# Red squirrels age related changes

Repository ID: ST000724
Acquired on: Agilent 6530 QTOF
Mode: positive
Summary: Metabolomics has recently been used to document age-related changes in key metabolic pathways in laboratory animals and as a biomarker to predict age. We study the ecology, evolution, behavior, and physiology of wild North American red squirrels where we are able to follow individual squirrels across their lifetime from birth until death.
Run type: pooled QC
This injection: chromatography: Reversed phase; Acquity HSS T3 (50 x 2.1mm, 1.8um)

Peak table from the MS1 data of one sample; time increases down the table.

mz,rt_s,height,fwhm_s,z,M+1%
277.215,1303,1.1e4,4,-,-
337.234,1303,3.4e3,5,-,-
330.262,1303,2.7e3,4,-,-
293.209,1303,8.1e3,5,-,-
313.237,1303,6.0e3,3,-,-
237.186,1303,4.7e3,3,-,-
351.248,1303,3.4e3,9,-,-
287.624,1303,3.0e3,3,-,-
401.284,1303,2.9e3,3,-,-
598.267,1303,2.4e3,4,-,-
351.188,1304,5.8e3,5,-,-
516.307,1304,5.1e3,8,-,-
387.285,1304,2.6e3,4,1,28
476.277,1305,1.1e4,4,1,35
389.303,1305,1.0e4,3,1,24
371.294,1305,9.4e3,4,-,-
425.231,1305,4.2e3,3,1,29
372.303,1305,3.3e3,5,-,-
835.604,1305,3.3e3,2,1,63
498.260,1305,2.6e3,3,-,-
239.165,1306,6.7e3,3,-,-
261.147,1306,3.3e3,4,-,-
494.324,1306,9.2e3,6,1,34
322.270,1307,9.8e3,2,-,-
167.013,1307,3.9e3,35,-,-
282.277,1307,3.5e3,3,-,-
199.169,1308,1.2e4,3,1,17
111.117,1308,6.9e3,3,-,-
287.222,1308,5.4e3,3,1,22
405.299,1308,4.7e3,2,1,32
304.246,1308,4.3e3,3,-,-
427.285,1308,1.3e4,4,1,28
140.962,1309,3.0e3,11,-,-
489.332,1309,2.8e3,3,-,-
577.406,1309,2.7e3,4,1,43
410.326,1309,4.8e3,4,-,-
579.423,1310,8.4e3,3,1,36
402.239,1310,7.6e3,4,1,34
293.212,1310,6.1e3,4,-,-
369.384,1310,3.7e3,4,-,-
557.442,1310,3.3e3,2,-,-
394.328,1310,2.4e3,3,-,-
239.133,1310,1.3e4,3,-,-
303.232,1310,8.8e3,4,-,-
285.138,1310,7.3e3,3,-,-
564.307,1310,6.6e3,3,-,-
474.263,1310,5.9e3,3,-,-
430.389,1310,5.8e3,3,-,-
140.583,1310,4.9e3,3,-,-
307.228,1310,4.8e3,10,1,25
263.235,1310,4.8e3,4,-,-
307.120,1310,3.7e3,3,-,-
300.129,1310,2.7e3,4,-,-
475.280,1310,2.5e3,2,-,-
326.166,1310,2.4e3,3,-,-
355.187,1310,2.4e3,8,-,-
327.151,1311,1.3e4,4,1,24
559.457,1311,1.3e4,3,1,36
439.310,1311,9.5e3,3,1,26
298.136,1311,7.3e3,4,-,-
506.325,1311,6.3e3,3,-,-
296.131,1311,5.6e3,4,-,-
560.457,1311,4.7e3,4,-,-
394.208,1311,4.5e3,3,-,-
528.306,1311,3.9e3,3,1,56
318.152,1311,3.2e3,4,-,-
347.223,1311,2.9e3,5,-,-
271.158,1311,2.8e3,4,-,-
342.156,1311,2.6e3,4,-,-
597.399,1311,2.3e3,3,-,-
592.247,1311,3.3e3,3,1,36
513.350,1311,2.9e3,3,-,-
385.204,1312,1.4e4,4,1,23
363.221,1312,1.1e4,3,1,23
598.266,1312,6.2e3,4,1,35
104.107,1312,6.0e3,4,-,-
602.276,1312,5.9e3,4,-,-
608.292,1312,5.6e3,3,-,-
400.377,1312,4.0e3,5,-,-
756.448,1312,3.2e3,3,-,-
897.573,1312,2.6e3,3,-,-
795.955,1312,1.2e4,3,2,90
287.626,1312,1.2e4,4,2,35
546.285,1312,1.1e4,4,2,65
504.307,1312,6.7e3,5,-,-
286.626,1312,6.6e3,5,2,33
556.281,1312,5.5e3,5,1,46
548.286,1312,5.0e3,3,2,59
427.764,1312,4.8e3,5,2,65
286.127,1312,4.8e3,6,-,-
544.781,1312,4.5e3,4,-,-
545.785,1312,3.2e3,3,-,-
603.272,1312,2.6e3,4,-,-
270.650,1312,2.5e3,4,-,-
797.460,1312,2.5e3,2,-,-
798.959,1313,5.6e3,3,2,93
288.625,1313,4.9e3,4,1,27
804.940,1313,3.2e3,3,2,80
299.258,1313,5.5e3,6,-,-
525.300,1314,4.2e3,4,2,51
993.592,1314,3.4e3,3,-,-
434.324,1314,3.2e3,2,-,-
498.259,1314,1.3e4,4,1,28
467.743,1315,7.4e3,3,2,56
257.616,1315,3.6e3,3,-,-
940.495,1315,3.4e3,2,1,64
417.165,1315,1.4e4,4,1,22
211.028,1315,6.8e3,4,-,-
193.017,1315,5.9e3,3,-,-
398.234,1315,5.5e3,4,-,-
795.374,1315,4.3e3,3,-,-
237.150,1315,4.2e3,4,-,-
298.266,1315,3.8e3,3,-,-
293.215,1315,3.4e3,4,-,-
464.156,1315,3.2e3,3,-,-
801.389,1315,2.7e3,3,-,-
478.163,1315,2.7e3,3,-,-
239.198,1315,2.5e3,4,-,-
120.996,1315,2.5e3,3,-,-
474.156,1315,2.4e3,4,-,-
209.085,1316,7.4e3,4,2,25
337.214,1316,4.3e3,4,-,-
423.182,1316,3.4e3,4,-,-
455.744,1316,3.4e3,3,-,-
697.428,1316,2.5e3,3,1,71
371.294,1316,8.3e3,3,1,29
389.304,1316,5.1e3,3,1,30
751.445,1316,3.4e3,2,1,48
368.276,1316,3.3e3,4,-,-
255.231,1316,2.5e3,3,-,-
513.344,1316,2.5e3,2,-,-
429.299,1317,1.4e4,4,1,30
333.243,1317,8.9e3,3,1,23
266.639,1317,8.7e3,7,-,-
295.224,1317,4.0e3,5,-,-
351.252,1317,3.0e3,5,-,-
442.389,1317,9.3e3,4,-,-
458.290,1317,2.8e3,4,-,-
182.984,1317,2.4e3,6,-,-
431.314,1318,1.4e4,4,1,29
305.246,1318,7.1e3,5,-,-
453.300,1318,6.8e3,4,-,-
457.294,1318,6.1e3,5,-,-
443.387,1318,3.4e3,5,1,23
329.243,1318,3.1e3,4,-,-
291.204,1318,2.7e3,7,-,-
279.230,1318,8.8e3,4,-,-
402.355,1318,3.9e3,3,-,-
443.305,1318,3.7e3,5,-,-
277.213,1319,2.4e3,4,-,-
600.280,1320,5.1e3,4,1,45
604.293,1320,6.1e3,4,1,53
558.293,1320,5.5e3,4,-,-
610.307,1320,3.8e3,4,-,-
487.325,1320,2.9e3,8,-,-
976.625,1320,2.8e3,4,-,-
271.659,1320,2.6e3,3,-,-
801.984,1321,1.3e4,3,2,88
548.302,1321,1.2e4,3,2,63
287.634,1321,8.2e3,5,2,27
270.279,1321,5.5e3,3,-,-
807.963,1321,4.3e3,3,2,80
287.133,1321,4.1e3,4,-,-
573.305,1321,3.5e3,4,2,59
547.798,1321,3.4e3,3,-,-
502.332,1321,3.2e3,2,-,-
184.073,1321,2.8e3,4,-,-
806.464,1321,2.6e3,2,1,77
810.981,1321,4.8e3,3,2,105
559.298,1321,3.6e3,4,2,41
551.315,1322,1.1e4,3,2,70
289.633,1322,6.5e3,5,2,47
997.627,1322,5.9e3,3,1,59
813.985,1322,4.9e3,3,2,77
560.298,1322,4.4e3,4,2,57
529.293,1322,2.9e3,3,2,59
779.970,1322,2.5e3,3,2,111
341.263,1322,6.9e3,7,1,23
375.252,1322,3.6e3,5,-,-
518.790,1322,2.8e3,3,-,-
532.808,1322,2.6e3,3,-,-
822.975,1322,2.4e3,2,2,110
382.273,1323,1.4e4,4,-,-
260.640,1323,1.3e4,4,2,38
341.209,1323,8.2e3,3,1,26
300.634,1323,5.7e3,4,2,48
530.293,1323,4.4e3,3,2,62
563.314,1323,3.8e3,3,2,81
343.201,1323,3.8e3,3,-,-
361.239,1323,2.8e3,4,-,-
269.626,1323,2.6e3,3,-,-
572.300,1323,2.3e3,3,-,-
569.342,1323,9.8e3,4,-,-
590.323,1323,9.3e3,4,1,36
258.624,1323,7.2e3,3,2,25
641.402,1323,5.0e3,4,1,44
519.324,1323,3.9e3,4,-,-
287.236,1323,3.3e3,5,-,-
541.300,1323,3.3e3,3,-,-
301.632,1323,2.8e3,4,2,44
